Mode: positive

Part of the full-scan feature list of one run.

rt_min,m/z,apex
14.45,538.493,1.8e1
14.45,509.461,8.0e0
14.47,115.970,3.3e1
14.48,256.917,1.2e1
14.48,100.965,6.4e0
14.49,369.165,1.6e1
14.49,113.520,1.0e1
14.49,639.110,1.3e1
14.50,243.879,5.3e1
14.50,186.978,4.2e1
14.50,101.015,1.2e1
14.50,547.465,6.1e0
14.51,141.986,5.2e1
14.51,644.557,1.0e1
14.51,182.181,7.1e0
14.52,593.545,7.1e0
14.53,606.573,1.7e1
14.53,573.459,1.4e1
14.53,648.613,1.2e1
14.53,508.438,1.2e1
14.53,571.430,1.2e1
14.53,674.606,9.1e0
14.54,676.629,1.1e1
14.54,578.515,2.1e1
14.54,157.000,9.1e0
14.54,302.965,6.1e0
14.55,646.579,1.4e1
14.55,138.987,1.2e1
14.55,546.457,1.1e1
14.55,185.989,7.1e0
14.56,536.488,2.3e1
14.56,165.992,1.8e1
14.56,604.534,1.4e1
14.57,101.512,1.3e1
14.57,457.294,1.3e1
14.57,113.970,1.2e1
14.58,548.477,1.6e1
14.58,536.477,1.5e1
14.58,144.987,1.5e1
14.59,302.979,9.1e0
14.60,182.963,3.3e1
14.60,497.463,8.8e0
14.60,505.427,6.1e0
14.60,142.994,2.1e1
14.60,538.500,1.6e1
14.60,535.467,9.1e0
14.60,581.559,7.1e0
14.60,149.028,7.1e0
14.61,186.976,3.6e1
14.61,483.232,1.5e1
14.61,510.464,1.3e1
14.61,630.570,1.3e1
14.61,114.020,1.0e1
14.62,256.256,4.9e1
14.62,270.091,3.3e1
14.62,284.909,2.3e1
14.62,579.546,1.2e1
14.62,293.881,8.1e0
14.63,115.969,1.8e1
14.63,604.548,1.6e1
14.64,290.599,1.4e1
14.64,625.589,1.0e1
14.64,649.596,8.1e0
14.65,311.249,4.3e1
14.65,541.153,2.9e1
14.65,223.990,1.8e1
14.65,594.567,1.7e1
14.65,512.486,1.2e1
14.65,609.564,1.2e1
14.65,111.523,5.1e1
14.65,284.902,2.7e1
14.65,608.579,2.1e1
14.65,492.437,1.4e1
14.65,633.564,1.2e1
14.66,100.019,2.0e1
14.66,564.523,1.9e1
14.66,634.591,1.5e1
14.66,579.513,1.1e1
14.67,637.263,4.2e1
14.67,590.532,1.5e1
14.67,158.959,1.2e1
14.67,597.577,7.7e0
14.67,113.521,6.7e0
14.68,145.957,3.3e1
14.68,568.548,1.6e1
14.68,457.281,9.1e0
14.69,113.022,3.2e1
14.69,110.025,1.8e1
14.69,610.564,1.6e1
14.70,448.233,3.1e1
14.70,506.232,2.5e1
14.70,466.400,1.5e1
14.70,591.520,1.1e1
14.70,563.488,1.0e1
14.71,536.500,1.8e1
14.71,568.535,1.7e1
14.71,544.471,1.0e1
14.71,102.135,9.1e0
14.71,291.881,8.7e0
14.71,524.482,1.8e1
14.71,622.586,1.8e1
14.71,142.997,1.6e1
14.71,595.546,1.3e1
14.71,483.242,1.3e1
14.72,646.565,1.5e1
14.72,553.523,8.1e0
14.73,466.242,3.9e1
14.73,186.977,3.7e1
14.73,494.434,3.1e1
14.73,552.510,2.5e1
14.73,115.972,1.8e1
14.73,596.581,1.7e1
14.73,607.560,1.4e1
14.73,101.973,6.9e0
14.74,537.139,8.8e0
14.74,651.604,7.1e0
14.74,659.609,7.1e0
14.74,493.419,6.1e0
14.75,539.159,4.9e1
14.75,100.966,1.3e1
14.75,779.498,6.1e0
14.75,536.142,5.4e0
14.76,539.508,1.6e1
14.76,117.963,7.7e0
14.76,616.544,2.1e1
14.76,470.456,1.2e1
14.76,644.583,1.1e1
14.76,270.599,8.1e0
14.77,182.961,3.0e1
14.77,532.448,1.8e1
14.77,567.529,1.4e1
14.78,270.089,3.8e1
14.78,481.432,1.2e1
14.78,649.598,9.1e0
14.78,571.455,9.1e0
14.78,499.483,8.1e0
14.80,592.528,3.5e1
14.81,550.493,3.0e1
14.81,144.984,2.0e1
14.81,540.512,1.9e1
14.81,616.533,1.7e1
14.82,634.585,2.8e1
14.82,562.504,2.2e1
14.82,574.498,1.6e1
14.82,454.408,1.6e1
14.82,494.446,2.5e1
14.82,618.552,2.5e1
14.82,102.131,1.1e1
14.82,595.573,1.0e1
14.83,466.427,1.6e1
14.83,544.464,1.2e1
14.83,247.875,8.1e0
14.84,313.263,4.3e1
14.84,284.901,4.0e1
14.84,244.882,2.0e1
14.84,526.511,1.7e1
14.84,467.248,1.7e1
14.84,621.571,1.6e1
14.84,101.013,1.5e1
14.85,140.996,4.9e1
14.85,520.467,2.8e1
14.85,538.498,2.6e1
14.85,548.487,2.4e1
14.85,480.429,2.3e1
14.85,647.572,1.2e1
14.85,629.542,1.0e1
14.85,718.667,7.1e0
14.86,541.167,3.4e1
14.86,606.552,2.1e1
14.86,449.231,1.4e1
14.86,302.973,1.1e1
14.86,472.468,7.1e0
14.87,568.542,2.7e1
14.87,586.497,1.7e1
14.87,241.880,1.6e1
14.87,644.575,1.6e1
14.87,677.621,1.2e1
14.87,141.000,4.8e1
14.87,494.440,2.4e1
14.88,223.983,2.9e1
14.88,608.568,2.8e1
14.88,541.507,1.4e1
14.89,534.464,2.9e1
14.89,552.518,2.7e1
14.89,560.485,1.9e1
14.89,678.632,1.3e1
14.89,629.529,1.1e1
14.90,117.969,1.5e1
14.90,103.963,1.1e1
14.90,597.568,9.1e0
14.91,634.597,3.1e1
14.91,524.490,2.7e1
14.91,582.559,2.6e1
14.91,567.536,1.6e1
14.91,647.590,1.1e1
14.92,609.565,2.3e1
14.92,614.522,1.7e1
14.92,244.876,1.3e1
14.92,700.603,9.1e0
14.93,520.461,3.4e1
14.93,101.512,2.0e1
14.93,698.598,1.3e1
14.93,561.476,1.2e1
14.93,182.964,3.8e1
14.93,485.263,1.3e1
14.93,663.606,1.1e1
14.93,684.105,5.1e0
14.94,588.518,2.5e1
14.94,624.612,2.3e1
14.94,636.598,2.2e1
14.94,928.170,1.0e1
14.94,182.195,9.1e0
14.95,574.493,2.5e1
14.95,470.427,1.4e1
14.95,486.465,1.2e1
14.95,457.282,1.0e1
14.95,718.683,9.5e0
14.95,612.613,9.1e0
14.96,115.972,4.2e1
14.96,652.616,2.3e1
14.96,302.971,2.0e1
14.96,686.438,1.3e1
14.96,649.586,1.2e1
14.96,229.138,1.2e1
14.96,527.503,8.4e0
14.97,142.993,4.0e1
14.97,580.549,3.4e1
14.97,610.589,2.5e1
14.97,605.551,1.8e1
14.97,617.526,1.8e1
14.97,593.523,1.7e1
14.98,607.563,1.5e1
14.98,140.470,6.1e0
14.98,245.876,4.5e1
14.98,606.547,3.3e1
14.98,588.501,2.3e1
14.98,512.491,2.3e1
14.98,137.970,1.1e1
14.99,550.508,3.5e1
14.99,482.439,2.4e1
14.99,539.161,2.2e1
14.99,467.246,2.0e1
14.99,509.456,1.8e1
14.99,533.455,1.2e1
14.99,643.528,1.2e1
14.99,580.163,1.1e1
14.99,542.179,1.1e1
14.99,699.618,8.1e0
14.99,111.701,7.0e0
15.00,592.560,2.9e1
15.00,518.432,2.5e1
15.00,658.576,1.8e1
15.00,537.493,1.6e1
15.00,621.560,1.6e1
15.00,679.630,1.2e1
15.01,576.505,3.2e1
15.01,662.607,2.5e1
15.01,660.601,1.9e1
15.01,581.557,1.4e1
15.02,534.462,4.3e1
15.02,506.435,2.6e1
15.02,551.513,2.2e1
15.02,575.501,1.6e1
15.02,111.672,1.0e1
15.03,508.458,3.6e1
15.03,546.466,2.8e1
15.03,506.444,2.6e1
15.03,664.629,2.2e1
15.03,583.562,1.5e1
15.03,611.602,1.5e1
15.03,594.557,3.3e1
15.03,618.562,3.0e1
15.03,538.506,2.9e1
15.03,526.508,2.6e1
15.03,603.367,2.3e1
15.04,552.505,3.5e1
15.04,633.580,1.9e1
15.05,598.437,3.7e1
15.05,565.508,2.0e1
15.05,570.460,1.7e1
15.05,185.996,6.5e0
15.06,550.505,4.2e1
15.06,114.021,3.2e1
15.06,582.559,2.7e1
15.06,614.514,2.2e1
15.06,556.531,1.6e1
15.06,579.524,1.5e1
15.07,541.176,5.2e1
15.07,142.995,4.1e1
15.07,100.962,2.6e1
15.07,577.506,1.7e1
15.08,256.912,2.5e1
15.08,663.601,1.6e1
15.08,102.131,1.4e1
15.09,578.535,4.0e1
15.09,592.541,3.9e1
15.09,550.495,4.5e1
15.09,165.993,3.9e1
15.09,560.470,2.8e1
15.09,110.023,2.5e1
15.09,113.969,2.0e1
15.09,696.583,1.3e1
15.09,102.511,1.2e1
15.09,687.103,1.1e1
15.09,246.866,9.1e0
15.09,363.815,7.9e0
15.10,510.464,5.2e1
15.10,101.015,3.8e1
15.10,498.463,2.2e1
15.10,686.615,1.6e1
15.10,633.574,1.6e1
15.10,647.609,1.4e1
15.11,144.986,4.5e1
15.11,604.541,3.3e1
15.11,117.965,3.1e1
15.11,562.496,3.0e1
15.11,482.443,2.7e1
15.11,672.599,1.9e1
15.11,692.630,1.2e1
15.12,622.579,3.7e1
15.12,606.557,3.5e1
15.12,494.779,2.5e1
15.12,518.432,2.1e1
15.12,302.966,2.1e1
15.12,521.450,2.0e1
15.12,619.549,1.6e1
15.12,241.881,1.6e1
15.12,185.985,1.5e1
15.12,136.026,7.1e0
15.13,566.532,4.3e1
15.13,608.574,4.1e1
15.13,554.399,3.8e1
15.13,540.516,3.5e1
15.13,640.559,2.1e1
15.13,556.449,1.8e1
15.14,165.989,3.9e1
15.14,509.460,2.3e1
15.14,609.591,2.2e1
15.14,286.904,2.1e1
15.14,680.633,1.9e1
15.14,581.539,1.7e1
15.14,111.910,1.6e1
15.14,673.609,1.4e1
15.14,223.987,4.8e1
15.14,245.875,4.4e1
15.14,512.487,3.3e1
15.14,650.602,3.0e1
15.14,618.555,3.0e1
15.14,715.145,2.2e1
15.14,583.568,1.4e1
15.14,102.515,1.3e1
15.14,712.622,1.1e1
15.15,520.459,3.6e1
15.15,543.171,2.2e1
15.15,554.549,2.1e1
15.15,125.976,1.2e1
15.15,528.523,1.1e1
15.16,522.474,5.0e1
15.16,636.607,3.5e1
15.16,100.963,2.5e1
15.16,484.451,2.0e1
15.16,598.590,1.6e1
15.16,716.649,1.3e1
15.16,765.370,1.0e1
15.16,178.991,1.0e1
15.17,524.487,4.6e1
15.17,534.470,4.1e1
15.17,588.508,3.3e1
15.17,158.965,2.0e1
15.17,567.541,1.8e1
15.17,647.390,1.7e1
15.17,720.662,1.5e1
15.17,102.094,8.1e0
15.18,515.325,5.4e1
15.18,144.983,5.0e1
15.18,548.486,4.8e1
15.18,649.598,3.0e1
15.18,510.366,2.5e1
15.18,665.647,1.6e1
15.18,677.646,1.5e1
15.19,508.235,4.2e1
15.19,768.398,7.4e0
15.20,536.488,4.5e1
15.20,592.540,3.9e1
15.20,484.460,3.2e1
15.20,621.583,2.8e1
15.20,117.969,2.3e1
15.20,507.440,1.5e1
15.20,454.414,1.3e1
15.20,112.287,1.3e1
15.20,576.510,5.1e1
15.20,244.883,1.7e1
15.21,554.536,4.3e1
15.21,540.506,3.7e1
15.21,668.555,1.3e1
15.21,544.446,1.3e1
15.21,449.240,1.1e1
15.22,284.907,4.0e1
15.22,644.550,3.0e1
15.22,539.494,2.6e1
